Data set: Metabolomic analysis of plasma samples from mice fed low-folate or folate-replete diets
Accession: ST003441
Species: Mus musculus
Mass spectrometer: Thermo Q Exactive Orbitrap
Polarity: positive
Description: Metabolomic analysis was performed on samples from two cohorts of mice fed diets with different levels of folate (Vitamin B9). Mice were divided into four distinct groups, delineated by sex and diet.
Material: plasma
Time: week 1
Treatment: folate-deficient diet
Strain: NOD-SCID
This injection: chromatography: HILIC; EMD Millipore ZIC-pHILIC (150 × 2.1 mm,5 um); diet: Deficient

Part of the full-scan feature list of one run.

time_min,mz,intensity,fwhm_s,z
3.68,120.044,2.5e5,20,-
3.68,85.028,2.1e5,20,-
3.68,453.239,1.2e5,40,-
3.68,140.143,8.2e4,24,-
3.68,178.108,7.9e4,11,-
3.70,142.086,3.7e5,25,-
3.70,384.221,1.9e5,169,-
3.70,152.071,8.0e4,15,-
3.70,629.545,7.8e4,14,-
3.72,150.113,6.9e5,23,-
3.72,240.102,4.5e5,18,1
3.72,151.061,4.0e5,8,-
3.72,804.069,1.5e5,6,-
3.72,128.082,1.5e5,32,-
3.72,205.118,1.4e5,18,-
3.72,283.104,1.0e5,12,-
3.72,155.082,8.1e4,10,-
3.72,231.098,7.4e4,10,-
3.72,84.056,7.3e4,12,-
3.74,245.149,3.4e5,50,-
3.74,452.737,1.6e5,59,-
3.74,233.151,1.1e5,21,-
3.74,232.142,1.1e5,19,-
3.74,141.066,1.0e5,31,-
3.76,118.123,3.6e5,19,-
3.78,208.191,1.2e5,80,-
3.78,775.601,1.0e5,29,-
3.78,969.656,7.0e4,8,-
3.80,84.284,1.0e6,7,-
3.80,95.060,8.4e5,36,-
3.80,241.093,9.3e4,12,-
3.80,736.575,9.2e4,19,-
3.80,860.613,8.8e4,12,-
3.82,85.076,7.2e5,7,-
3.82,312.130,1.5e5,20,-
3.82,92.082,1.2e5,12,-
3.82,92.602,9.8e4,13,-
3.82,267.171,9.7e4,39,-
3.82,143.154,8.0e4,23,-
3.82,251.047,7.6e4,32,-
3.82,167.034,7.1e4,10,-
3.84,168.066,7.6e5,14,1
3.84,150.055,7.0e5,14,-
3.84,124.039,1.9e5,15,-
3.84,405.199,1.4e5,77,-
3.84,250.988,1.2e5,46,-
3.84,185.027,8.1e4,7,-
3.84,742.574,7.8e4,18,-
3.86,87.623,9.8e4,5,-
3.86,206.140,7.1e4,10,-
3.88,164.092,9.4e4,8,-
3.88,143.107,8.7e4,29,-
3.88,195.138,7.7e4,12,-
3.88,257.165,7.2e4,10,-
3.90,282.010,2.4e5,13,-
3.90,319.139,1.9e5,39,-
3.90,359.131,1.5e5,43,-
3.90,86.096,9.9e4,24,-
3.90,140.071,9.4e4,48,-
3.90,212.078,9.3e4,23,-
3.92,144.102,1.2e5,44,-
3.92,80.049,1.1e5,68,-
3.92,126.091,1.1e5,87,-
3.92,92.676,1.1e5,19,-
3.92,87.623,9.8e4,13,-
3.92,229.199,9.2e4,21,-
3.92,902.814,8.8e4,11,-
3.92,226.107,8.5e4,13,-
3.92,804.737,8.5e4,8,-
3.92,884.545,8.2e4,10,-
3.94,90.066,4.0e5,18,-
3.94,162.022,1.7e5,29,-
3.94,139.075,1.5e5,28,-
3.94,158.118,1.3e5,48,-
3.94,212.179,1.3e5,11,-
3.94,154.044,1.1e5,31,-
3.94,877.802,9.1e4,32,-
3.94,132.102,7.1e4,20,-
3.96,836.745,1.7e5,26,-
3.96,202.017,1.7e5,12,-
3.96,212.081,1.7e5,40,-
3.96,209.102,1.6e5,36,-
3.96,130.065,1.0e5,8,-
3.96,160.076,9.9e4,17,-
3.96,865.580,9.5e4,12,-
3.96,166.123,8.8e4,56,-
3.96,157.097,7.5e4,50,-
3.98,84.508,4.2e5,23,-
3.98,195.069,1.2e5,14,-
3.98,336.181,9.9e4,23,-
3.98,92.844,7.7e4,11,-
3.98,747.572,7.3e4,17,-
3.98,98.984,7.2e4,7,-
4.00,169.061,3.9e5,29,-
4.00,253.093,2.7e5,15,-
4.00,830.087,1.0e5,8,-
4.00,100.112,8.9e4,25,-
4.00,330.101,8.6e4,15,-
4.00,791.623,8.2e4,40,-
4.00,280.163,8.2e4,7,-
4.00,222.080,8.0e4,15,-
4.02,188.165,1.5e5,37,-
4.02,128.107,1.4e5,37,-
4.04,137.046,6.9e5,17,-
4.04,231.134,3.5e5,36,-
4.04,188.071,1.2e5,14,-
4.04,872.768,9.2e4,27,-
4.06,84.620,2.0e5,40,-
4.06,830.744,1.4e5,12,-
4.06,401.247,9.9e4,52,-
4.06,257.981,9.6e4,13,-
4.06,120.066,9.2e4,25,-
4.06,212.128,8.6e4,15,-
4.06,115.095,8.4e4,20,-
4.06,167.101,7.5e4,9,-
4.06,210.899,7.0e4,8,-
4.08,206.081,6.5e5,17,1
4.08,276.180,2.0e5,26,-
4.08,353.207,1.4e5,119,-
4.08,268.104,1.2e5,15,-
4.08,218.082,1.0e5,14,-
4.08,151.087,1.0e5,53,-
4.08,153.091,7.6e4,23,-
4.08,169.086,7.4e4,8,-
4.08,119.086,7.3e4,14,-
4.10,257.149,3.3e5,188,-
4.10,787.663,1.6e5,44,-
4.10,219.174,9.0e4,11,-
4.10,331.002,9.0e4,13,-
4.12,197.129,6.1e5,25,1
4.12,804.403,1.3e5,25,-
4.12,180.102,1.0e5,43,-
4.12,243.134,9.5e4,42,-
4.12,87.623,8.9e4,8,-
4.12,257.165,8.3e4,24,-
4.12,283.165,8.0e4,12,-
4.12,170.081,7.5e4,17,-
4.14,262.201,2.0e5,18,-
4.14,174.113,1.3e5,23,-
4.14,764.520,1.0e5,52,-
4.14,245.113,1.0e5,30,-
4.14,228.123,9.0e4,46,-
4.14,690.617,8.9e4,31,-
4.14,599.504,8.2e4,12,-
4.16,224.092,4.5e5,21,-
4.16,156.102,3.3e5,30,-
4.16,74.060,2.3e5,84,-
4.16,189.123,1.2e5,29,-
4.16,841.400,1.1e5,24,-
4.16,843.404,9.1e4,18,-
4.16,841.736,7.9e4,8,-
4.17,257.113,4.3e5,17,-
4.17,178.086,1.9e5,24,-
4.17,255.134,1.3e5,42,-
4.17,290.135,1.0e5,28,-
4.17,165.102,7.3e4,24,-
4.17,226.107,7.0e4,5,-
4.19,212.106,3.0e5,13,-
4.19,92.732,1.3e5,6,-
4.19,156.077,8.8e4,56,-
4.19,830.413,8.7e4,14,-
4.19,165.055,7.1e4,10,-
4.21,365.207,4.7e5,192,-
4.21,136.076,4.3e5,25,-
4.21,190.107,3.2e5,39,-
4.21,151.098,2.5e5,6,-
4.21,261.144,2.2e5,27,-
4.21,182.081,2.0e5,21,-
4.21,125.082,1.7e5,20,-
4.21,227.103,1.7e5,33,-
4.21,258.108,1.5e5,18,-
4.21,136.087,1.3e5,48,-
4.21,226.180,1.1e5,135,-
4.21,92.676,9.7e4,15,-
4.21,157.170,7.4e4,12,-
4.21,92.844,7.3e4,18,-
4.21,102.091,7.2e4,25,-
4.23,212.101,5.0e5,23,-
4.23,112.051,3.9e5,21,-
4.23,90.066,3.9e5,7,-
4.23,92.083,1.3e5,27,-
4.23,92.639,1.3e5,17,-
4.23,208.108,1.2e5,77,-
4.23,87.287,1.2e5,15,-
4.23,336.193,9.7e4,45,-
4.23,155.082,8.8e4,23,-
4.25,166.098,6.9e5,233,-
4.25,103.087,2.2e5,10,-
4.25,225.123,8.2e4,12,-
4.27,900.799,1.0e5,40,-
4.27,115.095,9.0e4,11,-
4.27,87.623,8.8e4,6,-
4.27,244.119,8.4e4,23,-
4.29,172.097,8.4e5,28,1
4.29,92.732,1.2e5,6,-
4.29,99.055,1.2e5,131,-
4.29,167.034,8.5e4,20,-
4.29,823.076,7.6e4,13,-
4.31,279.159,4.0e5,262,-
4.31,180.077,1.6e5,17,-
